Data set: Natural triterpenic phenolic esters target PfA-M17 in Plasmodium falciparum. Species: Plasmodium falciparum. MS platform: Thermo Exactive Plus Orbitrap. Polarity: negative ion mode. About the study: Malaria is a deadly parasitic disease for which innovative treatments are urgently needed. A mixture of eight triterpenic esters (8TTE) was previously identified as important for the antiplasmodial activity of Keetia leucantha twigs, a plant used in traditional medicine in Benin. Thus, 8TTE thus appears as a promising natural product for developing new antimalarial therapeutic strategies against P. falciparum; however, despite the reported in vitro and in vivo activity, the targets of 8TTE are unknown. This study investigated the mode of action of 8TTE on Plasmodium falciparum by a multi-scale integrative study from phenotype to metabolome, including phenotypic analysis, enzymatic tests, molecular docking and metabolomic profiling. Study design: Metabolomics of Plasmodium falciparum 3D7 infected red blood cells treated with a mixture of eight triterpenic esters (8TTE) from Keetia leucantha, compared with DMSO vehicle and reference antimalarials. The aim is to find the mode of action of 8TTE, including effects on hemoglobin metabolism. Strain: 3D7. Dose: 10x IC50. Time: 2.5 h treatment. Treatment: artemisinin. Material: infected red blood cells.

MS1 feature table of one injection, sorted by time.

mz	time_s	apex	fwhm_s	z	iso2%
153.103	453	8.3e5	8	1	-
211.001	453	5.5e5	19	-	-
402.091	455	2.7e6	8	1	2
140.976	455	1.9e6	6	-	-
141.017	456	4.3e6	11	-	-
217.003	456	1.1e6	17	-	-
519.051	456	5.3e5	9	1	5
326.988	456	2.8e6	9	1	2
132.946	457	1.5e6	4	-	-
230.015	457	7.1e5	9	-	-
150.056	459	8.3e5	5	-	-
288.218	459	6.0e5	5	1	23
289.213	460	9.8e5	7	1	-
132.946	460	4.4e6	2	-	-
264.173	460	1.0e6	5	1	-
141.017	462	3.2e6	3	-	-
134.943	462	1.7e6	4	-	-
134.894	462	1.5e6	7	-	-
153.868	462	9.1e5	5	-	-
155.865	462	5.9e5	5	-	-
272.088	464	3.1e6	6	1	1
154.928	464	2.0e6	8	-	-
156.925	464	6.6e5	8	-	-
134.943	464	2.0e6	5	-	-
229.082	464	8.2e5	24	1	-
214.113	465	4.3e6	6	1	69
92.928	465	7.6e5	6	-	-
216.092	465	6.8e5	9	1	64
87.045	466	5.1e6	2	-	-
319.043	466	2.9e6	6	1	3
204.091	466	9.5e5	16	-	-
144.035	466	5.5e5	4	-	-
265.168	466	2.9e6	6	1	33
228.964	466	9.2e5	7	-	-
366.959	466	5.6e5	4	-	-
268.983	467	5.2e6	5	1	2
201.802	467	1.1e6	2	-	-
282.989	467	7.9e5	4	1	6
316.215	467	6.5e5	4	1	30
201.101	467	6.1e5	4	-	-
